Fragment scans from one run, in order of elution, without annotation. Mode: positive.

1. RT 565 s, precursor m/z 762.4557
103.060 41
110.070 44
116.062 100
120.079 84
123.081 58
184.067 56
317.882 39
331.236 37
347.974 48
372.892 37
374.180 47
431.039 38
440.232 43
445.902 37
488.035 37
513.277 41
521.882 41
526.842 37
546.263 40
561.846 41
572.343 44
587.335 40
608.759 52
730.435 87
731.353 48
731.482 82
759.583 38
760.528 38

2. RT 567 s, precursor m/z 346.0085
97.070 27
99.941 46
112.034 22
112.130 29
113.958 24
133.982 40
254.055 34
258.294 14
262.947 38
264.965 42
301.887 14
302.010 100
302.895 16
307.274 9
308.886 8
312.099 5
312.272 15
323.889 31
327.222 39

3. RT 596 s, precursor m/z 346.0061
97.079 53
99.092 50
111.145 36
112.100 100
248.021 34
258.023 72
284.029 44
302.013 67
303.019 39
327.828 59
341.933 36
344.244 32

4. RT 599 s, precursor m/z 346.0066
99.099 45
112.091 52
115.972 54
123.024 9
258.013 28
262.001 22
263.983 30
291.858 17
299.997 19
300.076 39
300.251 29
302.016 100
304.067 62
328.196 26
329.303 19
329.776 13
344.070 13
344.218 25

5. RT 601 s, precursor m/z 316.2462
134.101 100
247.772 50
256.181 82
257.163 67
283.128 72
284.829 22

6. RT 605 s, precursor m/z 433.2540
68.005 29
105.067 18
211.065 30
240.929 21
257.225 100
258.228 15
307.865 5
313.069 23
354.128 25
364.997 5
383.850 47
397.224 38
416.264 11
433.260 40

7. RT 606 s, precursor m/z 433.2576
109.091 39
115.947 6
119.103 21
120.083 34
141.017 27
254.025 9
257.224 100
258.943 10
259.893 33
264.057 10
269.224 27
269.834 22
283.939 18
308.154 10
321.066 20
332.985 23
336.897 35
340.262 17
342.173 11
342.283 19
354.323 22
371.018 26
415.310 9
431.221 27

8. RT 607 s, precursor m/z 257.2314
91.050 97
93.064 51
95.078 100
104.058 31
105.064 88
107.090 33
119.081 51
120.084 45

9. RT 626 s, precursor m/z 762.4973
98.090 26
116.069 40
117.068 15
119.041 22
326.984 18
334.141 17
392.155 15
393.228 19
397.251 16
399.175 20
405.259 23
420.040 17
464.955 17
473.000 15
526.825 15
542.323 17
572.364 52
573.387 31
586.983 15
604.400 100
605.413 35
624.931 19
646.212 20
679.339 16
702.073 16
715.395 18
722.087 20
762.492 77

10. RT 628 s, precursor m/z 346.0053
97.073 51
99.083 19
111.093 35
112.104 43
113.094 28
113.961 18
114.897 11
114.990 19
118.970 25
205.901 21
250.970 18
257.020 27
258.027 55
259.058 15
263.199 13
266.820 5
289.130 5
297.011 19
302.022 100
303.903 18
304.331 6
308.236 14
327.062 9

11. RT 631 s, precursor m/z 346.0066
52.957 4
97.069 17
98.072 19
109.961 11
112.090 56
114.973 6
167.952 5
258.032 16
261.010 29
263.898 16
288.739 18
288.950 31
295.222 7
302.018 100
302.997 16
304.020 24
309.215 29
310.854 20
310.976 5
344.210 20

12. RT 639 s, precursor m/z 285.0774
91.046 2
116.042 4
117.921 1
118.061 3
125.004 1
127.002 2
154.044 2
156.087 3
255.817 1
257.784 1
285.074 100

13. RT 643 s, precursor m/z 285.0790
72.889 3
93.048 3
105.036 3
108.923 3
117.043 1
117.925 1
118.062 8
138.991 3
141.032 4
143.055 3
193.103 3
255.078 2
256.080 3
257.085 3
258.095 2
259.079 4
269.044 5
285.078 100

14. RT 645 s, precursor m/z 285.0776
90.031 4
91.044 2
104.054 3
105.025 2
117.051 3
118.061 5
119.061 5
125.014 5
131.914 3
132.970 1
139.008 4
182.019 1
241.054 6
257.108 2
285.077 100

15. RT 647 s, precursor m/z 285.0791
91.047 3
91.904 3
104.045 10
116.047 4
117.051 8
125.010 4
128.047 3
144.044 6
165.067 5
180.078 1
247.198 3
255.077 3
257.072 4
258.100 5
264.948 5
285.078 100

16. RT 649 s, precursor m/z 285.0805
91.043 5
118.043 1
126.003 3
128.011 3
130.054 3
142.995 2
150.048 4
153.055 2
221.101 3
255.745 1
257.044 1
259.095 2
267.832 2
285.078 100

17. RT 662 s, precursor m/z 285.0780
104.047 4
105.030 4
116.043 2
117.065 4
117.125 3
118.082 5
152.019 4
193.114 4
226.211 2
230.064 4
257.074 3
258.084 3
271.064 4
285.076 100

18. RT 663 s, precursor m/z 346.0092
97.072 14
97.973 14
99.932 13
105.061 16
110.882 6
112.039 8
112.097 28
258.038 8
258.793 5
275.173 13
294.204 6
298.297 9
302.018 100
303.932 7
306.984 11
309.172 13
328.241 11

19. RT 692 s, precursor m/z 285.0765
91.033 1
112.016 3
114.967 1
117.059 3
118.062 3
119.068 7
120.076 4
122.098 2
139.006 3
154.038 5
169.990 1
230.079 4
256.030 1
258.095 7
258.317 2
285.077 100

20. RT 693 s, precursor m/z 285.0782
89.030 4
98.960 3
106.032 5
111.110 3
116.044 3
117.062 3
125.004 3
139.017 2
144.083 4
165.081 2
256.079 3
258.105 3
259.082 4
269.045 4
285.075 100

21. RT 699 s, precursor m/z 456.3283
133.970 3
277.209 13
278.209 4
280.162 4
286.926 4
295.142 4
296.275 5
298.889 1
299.057 4
311.827 3
332.947 2
333.944 1
337.885 4
340.022 2
355.984 3
361.223 8
375.237 5
376.795 5
377.022 2
379.243 6
385.322 2
397.432 2
404.205 5
410.781 4
452.540 2
454.107 2
456.332 100

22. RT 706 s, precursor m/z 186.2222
97.952 36
128.157 37
130.155 100

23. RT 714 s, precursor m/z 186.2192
120.129 7
130.154 100
181.308 5

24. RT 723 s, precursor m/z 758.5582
321.111 10
334.790 13
340.797 17
367.055 17
381.226 12
388.869 11
454.796 11
488.580 12
509.832 16
521.300 11
539.774 14
540.845 14
603.747 13
604.888 12
607.187 10
608.918 12
622.978 13
623.849 10
684.314 10
687.025 13
694.000 17
695.456 11
700.970 11
736.045 12
740.417 11
756.568 10
756.985 10
758.559 100

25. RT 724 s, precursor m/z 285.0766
104.056 3
105.048 2
113.010 3
118.056 2
125.017 5
131.163 1
143.048 3
144.007 1
156.034 2
188.028 2
195.029 2
233.848 2
259.106 3
268.124 3
285.076 100

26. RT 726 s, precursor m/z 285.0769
89.035 6
91.047 9
105.031 4
117.047 7
118.059 2
119.062 3
125.012 4
137.992 1
154.046 5
165.059 3
179.029 3
189.231 2
193.098 3
220.136 3
252.934 5
257.086 3
259.073 4
285.079 100

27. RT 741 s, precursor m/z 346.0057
99.091 36
112.098 74
119.082 7
154.872 14
253.136 22
257.785 10
267.898 32
279.059 31
280.946 5
284.029 39
302.023 100
303.027 20
310.186 18
318.908 30
327.187 15

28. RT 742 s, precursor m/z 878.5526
96.076 34
110.083 75
120.083 66
126.048 34
127.843 30
129.101 100
136.083 41
277.149 32
278.107 49
296.119 30
337.209 51
346.169 36
362.155 36
369.133 38
398.229 41
406.164 49
439.222 35
467.285 32
480.204 41
483.247 30
531.211 30
575.260 32
584.292 42
622.340 31
722.382 68
745.348 32
772.373 44
824.418 30

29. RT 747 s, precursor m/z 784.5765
105.067 21
110.065 19
113.076 14
120.075 36
124.994 17
125.087 20
126.055 16
129.097 30
136.110 18
277.128 13
287.227 15
320.150 13
341.249 13
342.145 16
397.009 14
422.159 14
448.273 14
487.229 16
498.247 18
521.311 13
526.888 15
529.222 13
555.237 14
674.325 15
685.375 23
707.363 14
758.665 14
784.579 100

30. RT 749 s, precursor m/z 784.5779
98.021 57
98.985 64
102.047 70
110.075 74
112.077 68
129.100 100
142.106 83
143.040 57
159.097 80
261.032 63
280.186 53
283.110 78
285.146 71
313.259 63
314.131 57
322.179 51
329.228 57
347.170 67
380.167 63
381.161 76
416.225 70
450.241 53
509.276 61
513.252 53
624.476 66
674.863 53
676.391 62
695.876 55

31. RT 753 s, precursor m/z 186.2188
45.965 6
106.005 7
116.970 37
118.979 34
128.940 39
130.154 100

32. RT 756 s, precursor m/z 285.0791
90.036 4
91.044 5
104.044 5
105.028 4
107.076 4
111.106 3
114.012 3
117.057 5
118.076 4
125.011 3
125.917 1
127.025 4
138.039 3
140.023 3
154.079 2
199.023 4
255.038 2
256.824 2
256.952 1
257.088 7
259.072 5
285.076 100

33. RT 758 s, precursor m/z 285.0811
92.861 1
111.915 1
125.006 5
126.006 3
127.024 3
141.026 4
154.041 7
163.000 5
194.142 2
225.020 3
241.067 3
255.055 3
257.080 10
269.031 4
285.079 100

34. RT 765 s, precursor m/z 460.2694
91.051 39
105.066 23
107.095 45
115.978 19
117.960 16
119.084 100
120.101 23
129.047 14
133.064 16
147.064 29
272.194 18
281.126 69
336.242 16
337.851 14
340.039 25
346.007 37
377.071 14
377.930 26
378.730 23
391.110 13
394.943 13
415.201 74
416.209 32
417.211 18
417.959 15
427.273 15
443.203 22
458.334 17

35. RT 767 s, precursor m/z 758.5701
98.052 8
110.070 6
130.058 7
184.071 6
276.139 6
304.157 5
333.056 6
341.142 5
362.098 6
369.209 5
412.796 9
414.852 5
438.223 6
447.001 5
475.006 5
497.893 5
533.275 6
547.174 5
556.985 10
608.856 5
643.016 5
687.296 6
689.522 6
714.396 6
739.768 5
756.401 8
756.574 17
758.568 100

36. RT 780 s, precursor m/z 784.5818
105.095 6
112.107 7
120.087 7
138.063 9
267.149 9
278.947 8
348.196 9
384.142 7
409.185 7
435.809 8
464.235 6
484.207 7
521.921 8
530.265 8
537.777 8
547.273 7
560.846 7
577.455 6
628.772 8
649.281 8
670.378 8
689.314 7
707.052 6
715.824 7
739.641 9
747.108 6
763.389 10
784.577 100

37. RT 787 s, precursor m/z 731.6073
104.105 34
120.093 19
184.074 17
287.028 14
287.964 16
304.013 18
304.209 12
306.987 16
317.151 13
319.228 13
326.955 16
357.055 12
370.210 16
402.862 17
453.819 15
461.181 14
470.148 15
482.223 12
485.042 18
491.419 13
494.277 15
518.985 13
521.749 12
532.187 14
619.102 12
641.839 18
710.096 13
731.615 100

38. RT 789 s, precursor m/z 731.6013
109.096 14
116.056 12
120.086 10
130.104 13
168.020 10
181.939 9
268.259 10
289.279 11
289.945 9
316.071 9
323.201 10
325.147 13
329.994 10
385.709 12
471.235 11
505.912 15
509.312 10
514.776 9
533.287 13
543.797 10
565.755 9
581.523 13
619.160 9
620.868 9
622.759 10
664.816 9
677.462 9
731.598 100

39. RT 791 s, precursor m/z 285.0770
98.913 1
100.989 1
104.035 3
105.062 3
117.053 5
118.063 7
125.020 3
130.057 2
143.082 2
189.161 1
222.106 3
257.086 4
259.100 3
261.140 1
285.077 100

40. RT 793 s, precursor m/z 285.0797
89.049 3
91.044 2
91.986 2
104.044 3
105.028 3
106.043 4
106.140 1
118.067 8
119.067 3
120.118 2
122.997 2
134.866 3
143.047 4
153.108 5
154.037 2
206.076 3
219.086 1
256.842 1
257.072 7
257.153 3
257.764 1
258.086 3
285.078 100

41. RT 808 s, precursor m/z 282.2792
55.937 31
72.017 24
103.049 84
104.044 78
117.048 94
132.046 84
154.054 63
154.820 20
264.272 75
265.247 100
269.070 43
280.131 71

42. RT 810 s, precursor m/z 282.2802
89.037 92
116.882 76
154.159 16
255.979 22
264.244 27
280.777 100

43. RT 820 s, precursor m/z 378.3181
145.047 11
145.116 100
145.858 11
146.117 31
149.072 6
263.146 18
264.255 93
284.285 18
302.019 19
305.829 19
308.911 25
313.852 15
331.035 19
336.963 15
345.996 12
361.303 21
362.187 13
362.304 23
373.058 18

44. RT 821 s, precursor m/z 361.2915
132.978 37
181.917 6
280.954 53
301.366 8
302.016 100
302.179 35
302.752 7
311.372 17
328.868 30
343.022 26
346.008 37

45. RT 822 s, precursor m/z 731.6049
110.067 7
280.148 6
315.030 6
331.151 7
349.785 6
405.949 7
413.036 5
425.802 7
426.145 7
437.082 7
462.290 7
483.746 5
494.915 8
516.808 5
525.876 7
564.766 9
566.904 6
567.681 6
583.944 7
592.812 10
602.004 7
620.010 8
622.763 5
633.084 7
636.950 11
680.054 7
728.675 6
731.595 100

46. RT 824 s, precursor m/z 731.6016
124.994 7
195.153 7
270.934 7
285.074 6
299.029 7
371.205 6
385.153 6
408.722 7
408.809 7
413.848 7
472.718 9
498.733 7
508.223 6
528.056 6
541.249 7
582.819 7
586.988 6
598.832 7
601.019 8
609.028 8
609.811 11
642.862 6
651.950 10
685.075 8
694.193 9
713.022 8
714.586 8
731.597 100

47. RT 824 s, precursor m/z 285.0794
91.046 75
104.051 74
105.023 83
117.052 57
118.057 100
125.020 69
127.041 82
142.029 51
154.049 66
194.093 49
206.088 49
242.059 71
257.144 71
275.038 42
282.821 20

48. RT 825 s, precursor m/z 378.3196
145.116 100
146.029 4
146.116 22
147.004 14
232.751 4
263.976 8
264.281 16
269.858 8
269.940 5
289.080 7
300.960 9
311.829 25
317.190 19
325.228 8
327.997 13
333.021 12
334.715 3
340.951 21
361.296 16

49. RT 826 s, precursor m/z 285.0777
89.049 4
91.052 7
91.921 4
109.073 2
115.004 2
117.050 4
118.065 3
119.073 7
125.009 7
125.980 5
139.005 3
143.063 7
150.006 5
152.057 5
166.982 3
196.147 1
255.143 1
257.072 5
258.245 1
259.034 4
285.078 100

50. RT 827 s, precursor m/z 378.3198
95.040 5
97.866 5
145.116 100
233.902 8
262.246 16
264.270 36
281.237 12
315.106 9
321.182 17
338.007 4
348.186 18
357.314 15
360.873 13
362.376 5
369.663 6
370.848 6

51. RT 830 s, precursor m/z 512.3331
100.066 18
103.046 18
104.105 100
115.079 18
118.965 13
124.995 40
259.158 14
276.121 14
290.945 14
299.884 12
310.018 15
313.866 16
320.289 14
335.010 16
350.115 17
357.975 14
358.883 12
374.947 16
384.908 17
390.895 13
399.059 17
417.793 12
428.832 12
449.765 15
452.069 16
452.234 16
468.936 21
492.850 12

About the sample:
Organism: Homo sapiens
Acquired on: micrOTOF-Q II
Method: reverse phase C18, ESI positive, micrOTOF-Q II
Material: blood
Clinical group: COVID-19 (SARS-CoV-2), hospitalized
Extract: acetonitrile-methanol (1:1)
Dataset: Randomized clinical trial for the treatment of moderate to severe cases of the disease caused by the new coronavirus-2019 with chloroquine and placebo versus chloroquine and colchicine
